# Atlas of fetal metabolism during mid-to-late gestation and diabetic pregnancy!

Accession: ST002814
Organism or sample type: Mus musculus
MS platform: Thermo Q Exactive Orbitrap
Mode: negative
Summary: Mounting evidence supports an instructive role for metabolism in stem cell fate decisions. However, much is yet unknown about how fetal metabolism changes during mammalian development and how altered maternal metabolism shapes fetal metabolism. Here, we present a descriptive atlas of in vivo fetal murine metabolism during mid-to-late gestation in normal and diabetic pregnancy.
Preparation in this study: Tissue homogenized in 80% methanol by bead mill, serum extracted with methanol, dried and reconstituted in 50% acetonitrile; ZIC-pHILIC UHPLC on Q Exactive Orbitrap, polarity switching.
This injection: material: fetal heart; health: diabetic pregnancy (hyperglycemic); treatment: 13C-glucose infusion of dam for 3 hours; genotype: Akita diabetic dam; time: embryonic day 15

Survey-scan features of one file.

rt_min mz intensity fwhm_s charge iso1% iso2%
19.29 227.9153 1.2e4 151 - - -
19.29 138.9863 1.2e4 71 - - -
19.29 246.9046 1.1e4 60 - - -
19.29 184.9370 1.0e4 106 - - -
19.29 377.8599 9.9e3 18 - - -
19.35 182.9909 7.8e4 116 - - -
19.35 182.9383 6.8e4 53 - - -
19.35 176.9410 3.7e4 323 - - -
19.35 320.8897 3.0e4 236 - - -
19.35 260.9235 2.9e4 306 - - -
19.35 410.8359 2.3e4 325 - - -
19.35 372.8762 1.4e4 336 - - -
19.35 214.9102 9.5e3 82 - - -
19.41 235.9041 1.7e4 170 - - -
19.41 173.0810 1.3e4 368 - - -
19.41 127.0501 1.0e4 75 - - -
19.41 180.9511 8.9e3 329 - - -
19.46 234.9568 1.3e4 313 - - -
19.53 192.9188 2.9e4 316 - - -
19.53 255.9184 2.6e4 329 - - -
19.53 150.0009 9.4e3 198 - - -
19.58 160.9637 3.8e4 319 - - -
19.58 234.9257 1.4e4 298 - - -
19.58 198.9894 1.0e4 298 - - -
19.70 182.9793 2.5e4 49 - - -
19.70 138.9817 1.5e4 323 - - -
19.76 154.9587 9.5e4 322 - - -
19.76 158.1176 1.0e4 25 - - -
19.82 182.9876 7.1e4 39 - - -
19.82 294.9113 6.0e4 336 - - -
19.82 191.0188 2.5e4 375 - - -
19.82 278.9224 1.4e4 291 - - -
19.87 182.9559 6.4e4 127 - - -
19.87 165.9424 2.9e4 323 - - -
19.87 352.8947 1.9e4 316 - - -
19.87 394.8594 1.8e4 291 - - -
19.87 174.9663 1.5e4 277 - - -
19.87 370.8423 1.4e4 204 - - -
19.93 312.9104 1.4e4 174 - - -
19.93 94.9630 1.3e4 283 - - -
19.99 173.9691 2.2e4 308 - - -
19.99 256.9156 1.9e4 329 - - -
20.05 196.9278 9.2e3 52 - - -
20.05 226.9074 8.9e3 21 - - -
20.11 232.9367 2.0e4 308 - - -
20.17 94.9693 1.3e4 129 - - -
20.17 96.9960 9.2e3 87 - - -
20.22 183.0291 4.3e4 38 - - -
20.22 328.8872 3.2e4 319 - - -
20.22 276.9010 2.6e4 357 - - -
20.22 255.9004 1.0e4 42 - - -
20.22 198.9661 9.4e3 59 - - -
20.28 251.9469 4.0e4 312 - - -
20.28 388.0291 1.1e4 283 - - -
20.34 182.9553 6.5e4 45 - - -
20.34 184.9517 2.2e4 70 - - -
20.34 184.9948 8.9e3 49 - - -
20.39 320.8648 1.1e4 45 - - -
20.39 181.9579 1.1e4 322 - - -
20.45 194.9516 2.0e5 329 - - -
20.51 133.0171 3.9e4 337 - - -
20.51 318.8574 1.1e4 250 - - -
20.51 223.9180 9.6e3 84 - - -
20.57 96.9588 2.0e4 357 - - -
20.57 354.9037 1.4e4 331 - - -
20.57 156.9477 1.3e4 280 - - -
20.57 274.9185 1.0e4 298 - - -
20.57 211.1444 8.9e3 94 - - -
20.63 182.9307 4.7e4 66 - - -
20.63 308.0572 1.5e4 353 - - -
20.68 182.9796 2.2e4 18 - - -
20.68 184.9527 2.1e4 80 - - -
20.68 362.8537 1.2e4 221 - - -
20.68 312.9139 1.1e4 52 - - -
20.68 330.9132 1.0e4 291 - - -
20.75 134.9844 1.1e5 327 - - -
20.75 254.9307 3.7e4 305 - - -
20.75 276.9260 2.9e4 294 - - -
20.75 184.8934 1.4e4 83 - - -
20.75 206.9367 1.2e4 322 - - -
20.75 87.0187 1.1e4 38 - - -
20.75 95.0020 9.5e3 327 - - -
20.75 436.8655 9.5e3 157 - - -
20.80 394.8488 1.1e4 129 - - -
20.80 184.9373 9.7e3 48 - - -
20.80 224.9474 9.1e3 153 - - -
20.86 182.9383 7.0e4 17 - - -
20.86 178.9746 4.6e4 327 - - -
20.86 182.8978 4.0e4 87 - - -
20.86 152.9258 2.2e4 316 - - -
20.86 86.0420 1.5e4 399 - - -
20.86 333.8957 9.9e3 214 - - -
20.92 123.9452 5.1e4 17 - - -
20.92 315.8852 2.2e4 278 - - -
20.92 117.9275 1.8e4 45 - - -
20.97 226.9529 9.1e3 73 - - -
21.03 154.9711 6.7e4 291 - - -
21.03 268.9201 3.0e4 283 - - -
21.03 141.9652 1.3e4 329 - - -
21.03 174.9460 1.2e4 267 - - -
21.03 388.8338 1.0e4 73 - - -
21.03 338.9013 1.0e4 122 - - -
21.03 235.9531 9.7e3 70 - - -
21.09 232.9491 3.7e4 277 - - -
21.09 79.9557 1.7e4 295 - - -
21.09 190.9424 1.2e4 309 - - -
21.09 492.8339 1.2e4 211 - - -
21.09 138.9864 9.4e3 104 - - -
21.14 252.9438 3.3e4 318 - - -
21.14 94.9823 1.4e4 136 - - -
21.14 212.9622 1.0e4 280 - - -
21.14 150.9584 9.3e3 252 - - -
21.26 296.8828 2.7e4 305 - - -
21.26 366.0470 1.3e4 297 - - -
21.26 158.1176 9.1e3 132 - - -
21.26 338.8359 9.1e3 21 - - -
21.32 120.9711 2.1e5 402 - - -
21.32 182.9386 4.6e4 14 - - -
21.32 300.9043 2.9e4 326 - - -
21.32 372.9144 1.2e4 334 - - -
21.32 244.9468 9.3e3 45 - - -
21.38 182.9553 6.5e4 90 - - -
21.38 370.8930 1.7e4 241 - - -
21.43 208.9529 2.9e4 316 - - -
21.43 142.9620 1.5e4 326 - - -
21.43 169.0860 1.1e4 48 - - -
21.43 151.0390 9.3e3 38 - - -
21.50 183.0297 4.2e4 73 - - -
21.50 194.9637 3.3e4 316 - - -
21.50 187.0966 1.2e4 344 - - -
21.50 132.0476 9.7e3 363 - - -
21.50 312.8749 9.5e3 111 - - -
21.55 182.9559 6.2e4 83 - - -
21.55 212.9747 1.2e4 220 - - -
21.55 476.8061 1.1e4 305 - - -
21.61 274.9254 1.4e4 308 - - -
21.61 99.9704 1.3e4 327 - - -
21.61 414.8832 1.2e4 220 - - -
21.61 125.0232 9.2e3 156 - - -
21.67 272.9294 1.4e4 321 - - -
21.67 157.0607 1.2e4 381 - - -
21.73 182.9878 7.0e4 70 - - -
21.73 366.8727 1.1e4 91 - - -
21.79 292.9162 2.6e4 287 - - -
21.79 182.9460 2.1e4 32 - - -
21.79 182.9791 1.6e4 35 - - -
21.79 184.8935 1.2e4 28 - - -
21.79 114.0185 9.0e3 366 - - -
21.84 243.9802 3.1e4 300 - - -
21.84 182.9823 1.4e4 38 - - -
21.84 228.9399 1.4e4 122 - - -
21.84 189.9577 1.0e4 132 - - -
21.90 182.9386 6.4e4 21 - - -
21.90 184.9899 2.6e4 101 - - -
21.96 123.9452 4.8e4 24 - - -
21.96 228.9272 3.0e4 171 - - -
21.96 105.9346 2.9e4 28 - - -
21.96 245.9772 1.2e4 304 - - -
21.96 260.9119 1.0e4 108 - - -
22.02 348.8609 2.3e4 290 - - -
22.07 447.9956 1.7e4 321 - - -
22.07 299.8874 1.0e4 45 - - -
22.07 492.8603 1.0e4 167 - - -
22.07 232.8955 9.7e3 21 - - -
22.13 74.9925 4.6e4 337 - - -
22.19 198.9488 2.8e4 305 - - -
22.19 150.9369 2.7e4 219 - - -
22.19 174.9402 1.5e4 153 - - -
22.19 256.9018 1.5e4 166 - - -
22.19 268.9326 1.1e4 195 - - -
22.19 354.0417 1.1e4 305 - - -
22.19 169.0854 1.1e4 21 - - -
22.19 132.9832 1.0e4 170 - - -
22.19 258.8814 9.1e3 35 - - -
22.19 242.9287 8.9e3 118 - - -
22.25 338.9012 1.0e4 59 - - -
22.31 288.0702 2.6e4 294 - - -
22.31 212.9498 2.1e4 262 - - -
22.31 94.9821 1.3e4 114 - - -
22.31 124.0392 1.2e4 428 - - -
22.31 272.9165 1.0e4 90 - - -
22.36 182.9926 4.8e4 49 - - -
22.36 234.9323 3.2e4 326 - - -
22.36 214.9331 2.1e4 259 - - -
22.36 192.9750 1.8e4 277 - - -
22.36 184.8928 1.2e4 71 - - -
22.36 216.9151 1.2e4 206 - - -
22.43 168.9601 1.1e5 298 - - -
22.43 134.9600 7.7e4 333 - - -
22.43 176.9350 5.0e4 163 - - -
22.43 152.9824 2.5e4 273 - - -
22.43 322.8618 2.3e4 319 - - -
22.43 346.8764 1.1e4 62 - - -
22.43 288.9070 9.1e3 157 - - -
22.48 188.9536 3.0e4 294 - - -
22.48 183.0308 1.9e4 21 - - -
22.48 258.9475 1.2e4 313 - - -
22.48 154.9431 1.1e4 177 - - -
22.54 256.8903 7.6e4 301 - - -
22.54 164.9384 2.7e4 230 - - -
